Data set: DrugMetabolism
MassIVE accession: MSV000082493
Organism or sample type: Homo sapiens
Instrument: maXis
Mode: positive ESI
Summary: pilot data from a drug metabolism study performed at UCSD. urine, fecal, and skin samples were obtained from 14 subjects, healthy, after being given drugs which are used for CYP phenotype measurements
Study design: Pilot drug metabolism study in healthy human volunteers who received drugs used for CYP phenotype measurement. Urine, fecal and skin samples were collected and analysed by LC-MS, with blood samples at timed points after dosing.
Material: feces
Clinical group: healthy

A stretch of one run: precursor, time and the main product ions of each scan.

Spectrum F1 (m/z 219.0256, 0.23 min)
{114.062, 6} {116.062, 6} {119.026, 7} {126.050, 8} {130.049, 8} {130.999, 6} {148.016, 5} {161.025, 12} {170.036, 7} {173.034, 6} {176.039, 7} {177.022, 9} {180.021, 6} {191.039, 10} {192.780, 7} {195.122, 5} {200.041, 20} {200.972, 5} {201.088, 6} {208.036, 7} {209.048, 28} {219.027, 100}

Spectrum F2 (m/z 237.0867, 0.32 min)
{85.034, 24} {98.975, 6} {115.046, 79} {122.058, 8} {128.028, 7} {141.053, 8} {142.946, 6} {143.042, 100} {144.037, 8} {150.053, 8} {163.075, 9} {164.054, 7} {172.054, 6} {181.057, 8} {192.143, 9} {197.154, 8} {204.113, 6} {206.080, 7} {209.088, 29} {213.915, 8} {220.073, 6} {237.086, 54}

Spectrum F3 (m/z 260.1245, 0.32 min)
{109.020, 4} {140.024, 5} {146.092, 15} {171.014, 5} {178.080, 4} {181.050, 8} {190.988, 4} {198.120, 4} {201.104, 4} {207.125, 4} {223.062, 4} {224.044, 4} {225.073, 4} {226.105, 5} {241.103, 4} {242.075, 4} {242.110, 4} {242.136, 4} {242.999, 4} {244.118, 74} {248.981, 5} {260.123, 100}

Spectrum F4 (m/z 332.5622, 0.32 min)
{109.029, 4} {113.131, 4} {123.050, 19} {148.038, 6} {149.057, 100} {175.018, 6} {175.116, 5} {196.078, 4} {196.096, 4} {212.024, 5} {212.084, 4} {226.107, 4} {234.104, 5} {242.069, 5} {248.828, 5} {263.088, 6} {271.081, 7} {300.024, 5} {315.153, 6} {316.048, 4} {316.133, 4} {317.129, 4}

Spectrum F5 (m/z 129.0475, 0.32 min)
{84.039, 19} {122.011, 4} {129.048, 100}

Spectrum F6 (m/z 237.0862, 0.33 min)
{84.074, 4} {85.035, 17} {87.051, 11} {98.020, 6} {115.048, 79} {122.059, 18} {143.041, 100} {144.044, 10} {161.056, 7} {164.065, 5} {172.022, 5} {185.037, 4} {190.113, 5} {192.063, 8} {192.110, 5} {199.041, 5} {199.112, 5} {203.024, 5} {209.091, 16} {214.115, 4} {216.919, 5} {237.087, 61}

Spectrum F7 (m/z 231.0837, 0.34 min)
{100.067, 11} {101.070, 10} {112.070, 9} {114.086, 10} {121.101, 8} {127.048, 9} {130.119, 8} {140.102, 7} {150.056, 7} {154.105, 9} {160.057, 9} {164.043, 8} {172.088, 8} {185.038, 7} {185.089, 10} {186.026, 13} {197.232, 9} {203.021, 11} {212.105, 8} {212.149, 7} {215.102, 8} {231.083, 100}

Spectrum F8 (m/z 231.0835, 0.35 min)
{100.070, 13} {113.070, 7} {116.065, 15} {118.082, 7} {124.072, 9} {171.058, 13} {174.020, 8} {184.067, 6} {185.088, 18} {185.147, 6} {187.150, 7} {188.018, 8} {188.979, 8} {208.991, 8} {212.090, 12} {214.068, 6} {214.106, 6} {218.070, 8} {226.061, 10} {229.121, 7} {229.164, 6} {231.084, 100}

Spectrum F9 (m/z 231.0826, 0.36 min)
{116.067, 10} {131.976, 7} {136.923, 7} {139.038, 7} {139.074, 8} {143.992, 7} {144.072, 6} {158.022, 7} {161.044, 6} {171.060, 8} {173.024, 9} {175.119, 7} {178.962, 9} {181.018, 6} {184.061, 7} {186.036, 9} {188.995, 7} {189.085, 6} {212.132, 7} {215.112, 7} {227.007, 9} {231.084, 100}

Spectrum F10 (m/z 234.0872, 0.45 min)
{107.048, 18} {122.032, 17} {134.079, 18} {140.042, 100} {141.041, 12} {144.978, 13} {170.061, 17} {188.123, 12} {189.061, 23} {189.085, 19} {191.083, 17} {193.040, 22} {199.063, 15} {204.069, 19} {210.958, 17} {217.056, 25} {222.060, 15} {223.012, 13} {225.051, 12} {234.088, 94}

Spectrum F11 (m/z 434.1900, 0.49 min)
{111.042, 5} {142.033, 5} {169.095, 4} {188.024, 5} {225.045, 5} {240.097, 5} {242.813, 4} {256.914, 5} {257.213, 8} {273.135, 5} {278.151, 5} {284.126, 8} {288.960, 5} {289.187, 6} {318.095, 5} {323.160, 4} {355.946, 5} {387.101, 5} {398.884, 4} {416.164, 6} {419.103, 4} {434.193, 100}

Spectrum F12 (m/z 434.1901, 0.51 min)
{82.940, 4} {108.051, 4} {121.025, 4} {159.056, 5} {199.062, 4} {201.068, 7} {226.992, 6} {247.120, 4} {266.099, 4} {294.101, 4} {300.035, 5} {335.040, 7} {351.132, 4} {365.135, 5} {368.127, 5} {372.453, 5} {391.093, 4} {393.215, 5} {416.182, 12} {431.153, 4} {432.164, 7} {434.190, 100}
